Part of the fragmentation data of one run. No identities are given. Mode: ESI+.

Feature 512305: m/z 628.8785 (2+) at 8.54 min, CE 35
107.0659 (3), 107.5698 (3), 111.0429 (12), 113.0571 (11), 114.0605 (4), 129.0551 (4), 131.0684 (4), 133.0838 (100), 134.0870 (3), 137.0578 (7), 151.0719 (4), 155.0648 (8), 155.0829 (5), 177.1091 (16), 195.1186 (9), 199.0920 (10), 243.1178 (6), 283.1745 (4), 287.1377 (3), 306.1235 (3), 626.3958 (10)

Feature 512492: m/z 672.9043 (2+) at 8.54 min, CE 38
111.0417 (11), 115.0534 (4), 117.0527 (3), 117.0724 (4), 131.0677 (7), 133.0841 (100), 137.0555 (4), 155.0680 (7), 175.0962 (4), 177.1086 (12), 195.1205 (5), 199.0946 (3), 239.1426 (3), 243.1179 (4), 283.1688 (4), 670.4070 (8)

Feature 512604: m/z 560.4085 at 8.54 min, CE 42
104.1060 (32), 118.0767 (21), 119.0468 (7), 121.0627 (100), 132.0691 (8), 133.0883 (21), 135.1130 (29), 147.0782 (21), 148.0797 (19), 155.0685 (8), 159.1127 (8), 166.0864 (8), 171.1420 (8), 173.0931 (12), 177.1395 (18), 181.0214 (18), 184.0689 (12), 220.0348 (7), 233.1868 (34), 234.1917 (9), 234.9435 (9), 277.2195 (11)

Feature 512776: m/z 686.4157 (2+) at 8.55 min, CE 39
103.0176 (11), 111.0417 (39), 111.0518 (29), 113.0573 (14), 119.0817 (10), 121.0666 (11), 131.0666 (10), 133.0840 (100), 151.0914 (9), 155.0686 (24), 177.0792 (10), 177.1087 (25), 183.0939 (13), 188.0922 (12), 195.1180 (16), 239.1474 (20), 287.1439 (10), 290.2049 (8), 317.0915 (23), 411.1757 (16), 573.3931 (8), 655.8521 (13)

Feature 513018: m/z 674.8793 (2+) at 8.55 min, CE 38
111.0422 (12), 113.0574 (12), 131.0678 (9), 133.0841 (100), 134.0870 (11), 137.0568 (5), 151.0941 (3), 155.0681 (10), 177.1087 (13), 227.1984 (4), 239.1442 (4), 287.1441 (3), 437.2279 (3)

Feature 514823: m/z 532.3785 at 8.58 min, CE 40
118.0709 (7), 119.0827 (12), 121.0628 (100), 123.0776 (11), 124.0815 (6), 133.0827 (63), 135.0765 (17), 147.0793 (15), 149.0945 (12), 149.1329 (7), 159.1165 (14), 160.1135 (7), 163.1063 (6), 165.0871 (29), 171.0602 (9), 177.1209 (7), 184.0706 (8), 233.1866 (70), 234.1556 (5), 273.0621 (6), 277.2122 (34), 530.3632 (6)

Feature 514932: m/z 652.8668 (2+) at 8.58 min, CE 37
109.0265 (4), 111.0424 (15), 113.0569 (8), 131.0670 (9), 132.0698 (4), 133.0837 (100), 137.0590 (10), 155.0676 (11), 175.0930 (8), 177.1100 (16), 195.1185 (5), 217.0995 (3), 239.1430 (3), 287.1452 (4), 393.2008 (4), 437.2223 (4)

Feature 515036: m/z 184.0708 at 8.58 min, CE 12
104.1050 (6), 124.9971 (75), 166.0594 (10), 184.0696 (100)

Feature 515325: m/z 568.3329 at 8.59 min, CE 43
104.1056 (87), 124.9974 (22), 133.0843 (4), 146.9789 (6), 166.0586 (4), 184.0699 (100), 185.0732 (7)

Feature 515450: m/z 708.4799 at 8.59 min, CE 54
107.0471 (21), 117.0651 (19), 121.0639 (28), 133.0866 (20), 135.0799 (21), 135.1124 (15), 137.0542 (15), 147.0816 (24), 149.0914 (35), 151.1429 (14), 159.0932 (17), 175.1077 (28), 177.1214 (28), 203.1012 (21), 204.1123 (20), 231.1755 (24), 233.1858 (100), 260.1478 (22), 277.2142 (16), 343.2202 (14), 393.2052 (14), 412.1736 (21)

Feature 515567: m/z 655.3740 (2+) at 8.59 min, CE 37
111.0415 (17), 129.0506 (8), 133.0842 (100), 137.0563 (6), 177.1075 (19), 178.1108 (6), 227.1964 (34), 243.1346 (8), 261.1285 (15), 305.1515 (12), 331.1681 (6), 349.1783 (18), 393.2048 (14), 437.2298 (13), 481.2555 (13), 482.2568 (6), 525.2813 (13), 547.2842 (6), 652.3348 (22), 652.8333 (11), 653.3302 (12), 979.5049 (6)

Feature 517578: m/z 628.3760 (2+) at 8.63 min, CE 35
109.0255 (6), 111.0408 (4), 112.0478 (4), 119.0627 (3), 122.0641 (4), 125.0569 (5), 127.0314 (4), 131.0677 (4), 133.0846 (19), 155.0648 (7), 171.1349 (6), 175.0937 (7), 177.1112 (6), 195.1211 (4), 199.0934 (8), 243.1199 (4), 265.1566 (3), 271.1469 (3), 625.3849 (100), 626.3870 (39)

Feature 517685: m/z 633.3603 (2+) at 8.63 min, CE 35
104.1054 (10), 111.0410 (57), 113.0576 (31), 115.5526 (17), 121.0858 (17), 123.0755 (14), 131.0686 (35), 133.0835 (100), 134.0867 (10), 157.0868 (14), 177.1089 (26), 261.1261 (11), 393.1989 (32), 402.1715 (10), 419.2174 (17), 631.2891 (9), 631.3602 (9), 633.3581 (10), 829.4706 (10), 873.4493 (11), 935.3967 (11), 979.5054 (14)

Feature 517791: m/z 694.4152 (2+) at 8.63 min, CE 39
109.0225 (8), 111.0415 (6), 113.0609 (9), 115.0741 (6), 121.0614 (12), 122.0503 (4), 133.0839 (100), 137.0586 (8), 147.0779 (7), 149.1031 (6), 151.0914 (4), 155.0693 (12), 165.0868 (5), 177.1098 (21), 195.1184 (8), 209.1116 (9), 233.1856 (10), 239.1452 (17), 247.1301 (4), 277.2133 (13), 375.1950 (6), 691.8732 (4)

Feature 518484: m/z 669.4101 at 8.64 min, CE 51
111.0403 (3), 113.0498 (3), 142.0639 (3), 147.0755 (5), 155.0656 (4), 155.0816 (3), 156.0732 (3), 164.1090 (3), 170.0905 (3), 171.1379 (3), 186.1225 (3), 215.0875 (3), 217.0998 (4), 287.1384 (3), 305.1447 (3), 306.1555 (3), 331.1672 (3), 349.1821 (4), 419.2222 (3), 437.2296 (4), 525.2825 (3), 669.4092 (100)

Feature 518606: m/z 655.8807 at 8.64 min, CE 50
105.0285 (17), 111.0241 (12), 111.0424 (63), 113.0585 (54), 117.0872 (17), 119.0465 (18), 125.0575 (12), 127.0706 (18), 131.0682 (31), 133.0846 (100), 137.0596 (30), 227.1964 (72), 261.1260 (13), 262.1291 (18), 305.1578 (12), 349.1753 (13), 437.2345 (14), 479.2378 (19), 481.2501 (21), 525.2835 (22), 526.2818 (18), 569.3027 (18)

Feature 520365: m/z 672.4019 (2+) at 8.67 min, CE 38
102.0930 (8), 111.0423 (47), 113.0574 (23), 117.0875 (15), 119.0550 (8), 129.0560 (18), 131.0670 (18), 133.0613 (14), 133.0840 (70), 137.0547 (13), 155.0467 (8), 177.0792 (14), 177.1087 (39), 201.1055 (12), 243.1188 (16), 283.1720 (9), 331.1661 (15), 375.1931 (25), 666.6174 (7), 669.3502 (9), 669.4103 (100), 670.4062 (17)

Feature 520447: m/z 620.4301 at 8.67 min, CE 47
104.1052 (5), 107.0865 (7), 111.0512 (14), 113.0564 (6), 118.0746 (19), 119.0863 (12), 121.0628 (100), 131.0631 (3), 133.0829 (25), 135.0759 (13), 147.0792 (58), 149.0963 (12), 149.1106 (6), 159.1104 (6), 163.1063 (6), 165.0960 (6), 177.1336 (11), 191.1237 (6), 233.1873 (53), 234.1886 (4), 277.1723 (4), 277.2133 (22)

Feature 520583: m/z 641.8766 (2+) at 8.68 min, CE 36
101.0667 (7), 103.0353 (7), 111.0413 (34), 113.0316 (11), 113.0566 (19), 121.0815 (13), 123.0399 (14), 129.0897 (11), 131.0718 (8), 133.0838 (100), 134.0860 (8), 151.0919 (23), 161.1200 (11), 171.1334 (7), 177.1080 (49), 199.0930 (9), 227.1929 (16), 250.0557 (8), 287.1428 (8), 314.1144 (14), 639.3931 (11), 992.8914 (7)

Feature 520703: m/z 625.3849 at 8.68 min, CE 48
111.0400 (3), 121.0623 (2), 140.0772 (2), 142.0569 (3), 156.0722 (5), 169.0994 (1), 170.0874 (2), 184.0753 (1), 184.1043 (2), 186.0803 (4), 195.0986 (2), 199.0905 (2), 200.0988 (5), 227.1214 (2), 271.1492 (2), 287.1434 (2), 303.1330 (2), 375.1922 (3), 391.2196 (1), 513.2527 (3), 553.2884 (2), 625.3834 (100)

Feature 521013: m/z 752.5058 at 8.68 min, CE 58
105.0671 (5), 107.0832 (3), 117.0899 (23), 118.0805 (5), 121.0632 (80), 133.0611 (10), 133.0837 (31), 135.0760 (25), 147.0805 (57), 149.0941 (40), 159.0971 (16), 159.1195 (36), 163.0751 (4), 163.1111 (12), 177.1211 (11), 189.1596 (18), 233.1852 (100), 275.2290 (11), 277.1737 (17), 277.2119 (34), 749.4424 (16), 749.7767 (8)

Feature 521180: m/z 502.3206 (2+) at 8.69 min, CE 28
100.7085 (8), 104.1045 (6), 107.0832 (12), 109.0969 (8), 119.0842 (15), 121.0622 (13), 123.1142 (12), 124.8754 (11), 124.9971 (19), 129.0502 (9), 133.0837 (14), 135.1166 (10), 163.0132 (30), 166.0595 (8), 181.0168 (7), 183.1131 (8), 184.0672 (9), 186.0741 (6), 337.2676 (8), 361.2672 (13), 443.2492 (20), 502.3215 (100)

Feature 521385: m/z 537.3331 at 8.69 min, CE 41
104.1078 (10), 105.0674 (4), 106.1120 (4), 111.0402 (4), 112.0479 (10), 119.0513 (3), 133.0841 (6), 135.0703 (4), 142.0569 (4), 156.0776 (7), 166.0595 (5), 184.0729 (6), 199.0884 (5), 207.0240 (5), 236.1910 (6), 271.1428 (4), 303.1397 (8), 314.2719 (5), 373.1162 (4), 494.3045 (4), 535.2591 (3), 537.3325 (100)

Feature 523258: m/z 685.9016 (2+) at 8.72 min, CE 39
109.0607 (7), 111.0444 (16), 128.0775 (4), 131.0737 (18), 133.0836 (100), 135.0394 (7), 137.0579 (4), 155.0657 (16), 177.1080 (4), 181.0831 (9), 199.0936 (14), 210.1096 (4), 213.0792 (6), 227.1948 (11), 228.1992 (5), 239.1477 (11), 243.1182 (11), 373.1795 (4), 375.1922 (14), 551.2821 (6), 670.3431 (5)

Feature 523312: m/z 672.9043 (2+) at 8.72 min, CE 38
103.0757 (10), 107.0506 (5), 111.0412 (12), 111.0504 (9), 113.0565 (7), 117.0873 (5), 133.0838 (100), 134.0862 (7), 134.0983 (6), 137.0551 (7), 151.0925 (7), 155.0688 (13), 177.1105 (12), 195.1193 (10), 199.0928 (9), 223.0928 (5), 239.1434 (6), 241.1050 (6), 331.1721 (5), 669.4143 (9), 670.4157 (28), 719.1506 (5)

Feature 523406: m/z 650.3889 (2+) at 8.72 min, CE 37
111.0428 (16), 113.0627 (6), 113.1305 (6), 121.0625 (8), 131.0678 (14), 133.0850 (100), 147.0778 (14), 149.0909 (4), 149.1302 (11), 151.0914 (5), 153.0501 (8), 159.1104 (11), 165.0923 (6), 177.1106 (14), 195.1192 (4), 233.1813 (12), 275.2300 (9), 277.2104 (25), 278.2127 (8), 299.1803 (4), 419.2296 (4), 604.4032 (5)

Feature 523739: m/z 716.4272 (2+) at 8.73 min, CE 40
111.0410 (4), 113.0594 (4), 133.0841 (38), 175.0928 (5), 177.1072 (3), 181.0834 (4), 713.4348 (100), 714.4370 (37)

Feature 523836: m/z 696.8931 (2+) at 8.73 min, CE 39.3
100.0488 (3), 111.0430 (16), 113.0575 (10), 117.0891 (6), 131.0674 (5), 133.0844 (100), 137.0575 (6), 155.0665 (5), 177.1100 (13), 199.0935 (3)

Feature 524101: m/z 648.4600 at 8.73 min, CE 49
107.0831 (44), 109.0963 (67), 117.0911 (41), 121.0622 (100), 121.0968 (58), 127.0943 (45), 133.0826 (86), 133.0966 (58), 135.0847 (66), 147.0773 (19), 148.0800 (24), 149.0942 (67), 159.1207 (66), 165.0868 (61), 171.1302 (37), 202.1033 (57), 203.1777 (35), 227.1371 (16), 233.1867 (49), 233.2097 (22), 234.1932 (54), 277.2085 (36)

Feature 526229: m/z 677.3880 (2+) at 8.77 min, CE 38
100.0479 (7), 108.0622 (9), 111.0426 (14), 113.0584 (14), 117.0911 (5), 131.0699 (13), 133.0843 (100), 156.0680 (11), 177.1074 (11), 189.0653 (10), 221.1363 (10), 261.1268 (11), 262.1291 (6), 393.1995 (9), 415.1890 (6), 437.2299 (11), 481.2536 (17), 525.2808 (13), 674.3385 (7), 674.8524 (13), 675.8355 (8), 969.1374 (6)

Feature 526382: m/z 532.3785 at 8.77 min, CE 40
104.1128 (17), 113.1302 (9), 117.0890 (12), 119.0817 (10), 121.0630 (95), 122.0651 (18), 133.0846 (100), 135.0829 (16), 143.0965 (19), 147.0801 (21), 163.1105 (27), 165.0869 (37), 175.0543 (16), 181.0169 (17), 184.0707 (21), 233.1841 (29), 244.9434 (15), 277.2112 (19), 287.0002 (21), 304.0370 (9), 362.0276 (8), 530.3711 (9)

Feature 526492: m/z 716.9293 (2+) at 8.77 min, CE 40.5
102.0655 (4), 111.0426 (16), 113.0572 (9), 117.0884 (8), 121.0599 (4), 129.0530 (4), 131.0674 (16), 133.0837 (100), 137.0582 (8), 151.0920 (7), 155.0671 (15), 175.0931 (7), 177.1086 (18), 181.0834 (6), 195.1191 (3), 199.0892 (12), 199.1639 (6), 201.1106 (3), 227.2013 (6), 419.2176 (4), 713.4348 (8), 714.4387 (22)

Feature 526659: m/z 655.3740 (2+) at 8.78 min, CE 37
111.0423 (12), 117.0911 (4), 129.0529 (7), 133.0845 (35), 134.0869 (8), 137.0546 (4), 155.0532 (3), 173.0724 (7), 175.0964 (5), 195.1142 (5), 199.0910 (4), 205.1028 (5), 217.0995 (4), 227.1964 (100), 228.2003 (13), 305.1495 (8), 372.5725 (4), 420.2245 (4), 450.1642 (6), 593.2985 (3), 609.2943 (6), 652.8470 (4)

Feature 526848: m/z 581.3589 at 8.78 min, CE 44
111.0399 (2), 112.0473 (2), 113.0564 (2), 121.0609 (2), 122.0644 (2), 124.1095 (2), 136.9319 (2), 141.0581 (2), 155.0070 (3), 156.0688 (2), 170.0699 (2), 171.0567 (4), 183.0955 (2), 184.1004 (3), 243.1132 (2), 249.1577 (1), 267.0288 (2), 303.1348 (3), 331.1845 (2), 469.2281 (2), 509.2552 (3), 581.3594 (100)

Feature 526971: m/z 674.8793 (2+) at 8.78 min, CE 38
100.0491 (4), 101.0627 (3), 107.0479 (5), 109.0639 (7), 111.0406 (14), 113.0578 (9), 114.0586 (4), 118.0929 (5), 125.0573 (5), 131.0677 (14), 133.0840 (100), 134.0854 (11), 139.0769 (8), 151.0929 (6), 155.0685 (16), 171.1348 (4), 177.1103 (15), 195.1175 (4), 243.1135 (6), 287.1400 (4), 331.1665 (5), 367.1878 (4)

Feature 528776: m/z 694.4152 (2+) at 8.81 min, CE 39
102.0653 (11), 109.0609 (12), 111.0435 (8), 113.0478 (11), 113.0631 (22), 121.0584 (11), 127.0392 (9), 131.0710 (9), 133.0832 (100), 135.1057 (9), 148.0800 (10), 177.1045 (17), 193.1305 (10), 221.1359 (9), 233.1846 (25), 239.1438 (17), 239.1696 (10), 277.2128 (10), 278.2125 (7), 287.1417 (17), 297.1657 (10), 605.5662 (8)

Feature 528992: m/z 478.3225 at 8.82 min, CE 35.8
104.1056 (5), 106.9861 (11), 109.0968 (14), 111.0436 (13), 124.9980 (100), 125.0550 (6), 127.1491 (8), 133.0844 (14), 137.1299 (5), 151.0949 (4), 163.0132 (88), 166.0575 (38), 167.0635 (9), 181.0285 (9), 221.2189 (6), 240.2325 (5), 283.2577 (6), 419.2444 (19), 420.2141 (6), 478.3224 (24)

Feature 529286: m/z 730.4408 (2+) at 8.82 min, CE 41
100.0490 (25), 111.0473 (13), 117.0873 (11), 124.5794 (44), 133.0844 (100), 134.0832 (22), 143.0673 (14), 177.1094 (16), 182.0869 (9), 195.1182 (11), 199.1127 (14), 225.1104 (13), 227.1903 (17), 228.2034 (43), 233.0709 (15), 260.1141 (14), 261.1296 (15), 287.1421 (16), 327.1975 (11), 375.1928 (21), 419.2668 (12), 801.3759 (10)

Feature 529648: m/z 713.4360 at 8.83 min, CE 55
111.0400 (4), 121.0648 (7), 122.0689 (5), 127.0331 (4), 133.0849 (8), 135.0762 (5), 139.0682 (6), 147.0778 (5), 149.0913 (5), 170.0910 (5), 178.1286 (8), 199.0940 (5), 214.1130 (5), 230.1078 (4), 233.1848 (7), 243.1183 (5), 287.1423 (5), 375.1902 (4), 463.2485 (3), 479.2377 (5), 481.2585 (5), 713.4340 (100)

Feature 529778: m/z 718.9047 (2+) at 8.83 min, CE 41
111.0421 (19), 112.0447 (4), 113.0574 (11), 117.0888 (6), 125.0593 (3), 131.0687 (9), 133.0841 (100), 134.0866 (9), 137.0572 (7), 151.0939 (4), 155.0683 (11), 177.1101 (16), 195.1180 (3)

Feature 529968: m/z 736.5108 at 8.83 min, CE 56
117.0906 (25), 119.0516 (40), 119.0630 (10), 121.0609 (41), 123.0204 (30), 130.1516 (22), 133.0844 (100), 137.0578 (12), 147.0815 (22), 149.0940 (44), 149.1286 (10), 161.0934 (10), 170.1229 (32), 174.1026 (16), 184.0664 (19), 185.1306 (24), 233.1548 (21), 233.1870 (53), 247.2024 (17), 277.2196 (25), 305.0945 (9), 431.2369 (13)

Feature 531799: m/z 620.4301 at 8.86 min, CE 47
107.0827 (22), 117.0885 (4), 118.0776 (25), 119.0665 (7), 119.0817 (6), 120.9895 (4), 121.0320 (18), 121.0626 (100), 133.0677 (10), 133.0827 (33), 135.1133 (12), 145.0992 (11), 147.0794 (37), 149.0946 (5), 149.1145 (7), 165.0887 (5), 191.0963 (4), 217.1888 (7), 233.1920 (38), 241.1482 (4), 275.2289 (4), 277.2102 (11)

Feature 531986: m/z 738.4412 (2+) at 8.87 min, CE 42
111.0491 (9), 117.0873 (19), 121.0625 (26), 122.0644 (11), 131.0506 (10), 131.0669 (10), 133.0851 (100), 134.0880 (26), 135.1001 (8), 137.0576 (25), 148.9969 (17), 155.0737 (22), 177.1098 (22), 177.1265 (27), 199.0819 (9), 209.1089 (24), 219.1201 (11), 233.1855 (15), 251.0826 (28), 277.2104 (44), 400.1852 (18), 736.5435 (17)

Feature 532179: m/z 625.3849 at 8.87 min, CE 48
104.1055 (3), 111.0404 (4), 127.0235 (4), 142.0569 (2), 155.0641 (4), 156.0713 (2), 169.0845 (4), 171.1353 (4), 186.0795 (2), 188.0945 (2), 200.0973 (5), 227.1204 (2), 235.1881 (2), 243.1127 (4), 259.1096 (2), 261.1010 (2), 287.1408 (5), 322.3088 (2), 347.1588 (2), 375.1922 (3), 553.2872 (3), 625.3840 (100)

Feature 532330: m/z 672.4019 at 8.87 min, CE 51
107.0516 (9), 112.0476 (15), 125.0568 (7), 133.0832 (25), 137.0576 (18), 139.0683 (16), 155.0646 (13), 171.0601 (11), 186.0890 (7), 195.1200 (13), 214.1086 (10), 243.1167 (16), 271.1480 (14), 331.1680 (10), 332.1684 (9), 347.1593 (17), 349.2022 (8), 375.1859 (12), 557.3022 (10), 669.4084 (85), 670.4141 (100), 670.5126 (7)

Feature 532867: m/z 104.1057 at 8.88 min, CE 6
104.1057 (100)

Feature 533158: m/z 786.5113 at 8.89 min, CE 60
103.0946 (3), 104.1064 (22), 109.0998 (4), 111.0407 (17), 125.0569 (6), 129.0524 (7), 131.0666 (6), 133.0785 (5), 166.0550 (6), 184.0769 (7), 208.9316 (3), 227.1989 (100), 242.0062 (3), 259.0033 (7), 297.0042 (4), 367.0728 (3), 455.1660 (6), 459.2465 (6), 786.5060 (11)

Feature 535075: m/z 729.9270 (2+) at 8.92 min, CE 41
103.0742 (13), 109.0598 (22), 111.0415 (52), 113.0555 (19), 115.0550 (71), 117.0910 (19), 131.0659 (13), 133.0827 (100), 155.0944 (20), 177.1124 (19), 216.0756 (14), 226.2509 (18), 227.1973 (78), 228.1986 (15), 255.2280 (9), 289.3137 (10), 415.2671 (10), 483.2711 (14), 585.2912 (8), 727.4589 (17), 727.4846 (14), 802.3791 (15)

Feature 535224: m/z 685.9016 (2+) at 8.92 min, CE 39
111.0439 (62), 113.2049 (6), 119.0475 (9), 121.0688 (21), 131.0706 (9), 133.0839 (100), 171.1330 (27), 175.0905 (31), 177.1084 (13), 199.1029 (15), 227.1965 (38), 227.2203 (7), 230.0904 (16), 255.2282 (14), 287.1420 (10), 288.1806 (6), 415.2461 (10), 481.2334 (10), 496.3120 (5), 683.4293 (19), 683.4647 (5), 760.4199 (13)

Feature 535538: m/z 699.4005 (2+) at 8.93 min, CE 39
104.1057 (3), 111.0415 (7), 113.0572 (3), 117.0875 (4), 133.0837 (29), 137.0562 (8), 144.0734 (9), 155.0654 (9), 177.1073 (11), 227.1966 (100), 228.2003 (5), 349.1753 (4), 437.2264 (4), 438.2426 (3), 525.2795 (3), 569.3020 (4), 570.3330 (4), 697.3534 (4), 787.2130 (3), 917.4970 (3)

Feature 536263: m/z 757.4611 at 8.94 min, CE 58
104.1052 (21), 118.0731 (5), 121.0625 (16), 122.0659 (11), 134.0847 (7), 140.0737 (5), 147.0775 (11), 149.0932 (7), 150.1039 (7), 156.0725 (5), 164.1175 (5), 165.0871 (7), 171.1336 (5), 186.0795 (6), 214.1107 (8), 261.1220 (4), 271.1478 (7), 391.1871 (9), 507.2873 (7), 525.2744 (4), 698.3541 (6), 757.4614 (100)

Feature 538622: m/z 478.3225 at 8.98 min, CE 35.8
106.9856 (11), 109.0989 (8), 111.0401 (13), 115.0520 (13), 123.1130 (7), 124.9983 (81), 133.0818 (19), 136.9975 (14), 137.1276 (6), 138.1409 (5), 143.1006 (9), 151.0100 (7), 163.0130 (100), 166.0595 (40), 181.0229 (9), 181.0497 (6), 261.1233 (8), 280.1772 (8), 419.2443 (19), 419.2879 (9), 420.2500 (9), 478.3247 (31)

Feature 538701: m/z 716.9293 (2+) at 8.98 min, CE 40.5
111.0429 (14), 113.0570 (9), 125.0568 (9), 131.0688 (4), 133.0840 (100), 137.0593 (18), 139.0717 (5), 143.0632 (5), 151.0923 (5), 155.0640 (5), 177.1086 (12), 178.1103 (6), 179.1242 (4), 195.1207 (15), 199.0912 (7), 239.1455 (3), 243.2105 (5), 287.1420 (4), 551.2985 (4), 595.3276 (4), 713.4354 (12), 714.4413 (28)

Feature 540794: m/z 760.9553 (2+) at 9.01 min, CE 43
104.1038 (6), 109.0257 (6), 109.0599 (8), 111.0404 (16), 113.0588 (33), 115.0725 (9), 117.0944 (8), 125.0583 (9), 131.0682 (9), 133.0828 (100), 139.0821 (7), 155.0678 (13), 177.1080 (32), 185.0739 (5), 243.1235 (6), 261.1301 (8), 283.1699 (9), 287.1363 (11), 315.2019 (6), 683.1608 (6), 757.4592 (73), 758.4675 (22)

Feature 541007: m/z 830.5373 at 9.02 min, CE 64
105.0523 (7), 109.0562 (7), 125.0570 (32), 133.0797 (11), 221.0778 (16), 227.1955 (100), 814.0456 (6)

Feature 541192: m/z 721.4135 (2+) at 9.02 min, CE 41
111.0404 (31), 113.0636 (29), 133.0840 (100), 134.0867 (25), 155.0699 (22), 173.0718 (8), 177.1050 (19), 229.1993 (9), 243.1182 (11), 261.1281 (28), 287.1416 (13), 323.1659 (11), 349.1735 (21), 371.1689 (8), 393.2036 (17), 438.2291 (9), 459.1796 (11), 471.2335 (10), 481.2543 (22), 569.3047 (21), 613.3322 (9), 628.3090 (9)

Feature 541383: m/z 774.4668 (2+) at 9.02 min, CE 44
104.1017 (20), 104.1128 (23), 111.0403 (40), 113.0574 (23), 117.0884 (27), 121.0853 (23), 133.0848 (100), 134.0860 (33), 137.0584 (27), 169.0214 (20), 177.1119 (28), 178.1142 (21), 227.1969 (67), 227.2196 (37), 228.1974 (25), 236.9403 (20), 459.0227 (19), 498.2369 (20), 541.2458 (33), 754.4753 (22), 771.4766 (47), 772.4794 (24)

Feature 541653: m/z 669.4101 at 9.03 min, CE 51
100.9881 (3), 110.0359 (5), 110.0664 (7), 112.0441 (3), 127.0827 (5), 135.1124 (4), 142.0568 (6), 155.0668 (7), 164.1131 (7), 200.1017 (3), 213.1104 (3), 227.1949 (3), 230.1070 (4), 243.1138 (3), 274.1328 (3), 284.1762 (3), 375.1855 (3), 419.2166 (4), 435.2167 (3), 550.3011 (3), 594.9281 (3), 669.4099 (100)

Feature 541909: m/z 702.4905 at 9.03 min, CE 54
123.1129 (5), 227.1972 (100), 228.1992 (11), 255.2288 (3), 256.2307 (4)

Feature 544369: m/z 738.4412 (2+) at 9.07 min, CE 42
105.2601 (6), 111.0509 (23), 113.0570 (36), 127.1138 (9), 133.0848 (100), 137.0558 (14), 155.0643 (26), 157.0800 (48), 165.0871 (25), 171.1369 (31), 173.2763 (4), 177.1117 (16), 184.0695 (18), 225.1089 (13), 233.1978 (19), 243.1182 (19), 277.2143 (21), 278.2125 (13), 304.5910 (30), 375.8265 (8), 413.2522 (9)

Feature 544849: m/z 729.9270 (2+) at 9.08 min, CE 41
103.0329 (27), 103.0522 (4), 113.0565 (16), 114.0599 (9), 115.0724 (6), 117.0948 (4), 133.0839 (100), 137.0611 (19), 155.0724 (10), 165.0827 (12), 175.0921 (11), 178.1142 (4), 209.1129 (13), 227.1971 (45), 239.1481 (7), 255.2255 (55), 256.2473 (6), 595.3361 (6), 727.4033 (8), 727.4478 (21), 727.5054 (5), 732.1815 (4)

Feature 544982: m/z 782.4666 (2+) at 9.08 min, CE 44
104.1045 (40), 111.0409 (16), 121.0624 (32), 129.0543 (12), 131.0671 (20), 133.0677 (14), 133.0836 (100), 147.0779 (23), 157.0827 (19), 161.1286 (17), 163.1019 (11), 165.0883 (24), 171.1376 (12), 178.1095 (16), 184.0706 (17), 209.1131 (12), 231.1661 (25), 233.1850 (36), 276.2351 (13), 277.2103 (23), 459.2391 (13), 607.3521 (13)

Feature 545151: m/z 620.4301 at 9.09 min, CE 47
107.0831 (11), 109.0271 (15), 113.0565 (10), 118.0721 (11), 119.0817 (14), 121.0610 (100), 129.0670 (10), 133.0820 (97), 135.0840 (9), 135.0962 (30), 147.0763 (22), 149.1293 (16), 165.0876 (28), 177.1304 (31), 179.1242 (22), 209.1131 (19), 233.1862 (71), 233.1993 (63), 249.1776 (8), 277.2068 (17), 298.0919 (16), 561.3857 (8)

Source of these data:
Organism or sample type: Homo sapiens
MS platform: Agilent 6550 QTOF
Material: follicular fluid
Method: RPLC positive mode
Sample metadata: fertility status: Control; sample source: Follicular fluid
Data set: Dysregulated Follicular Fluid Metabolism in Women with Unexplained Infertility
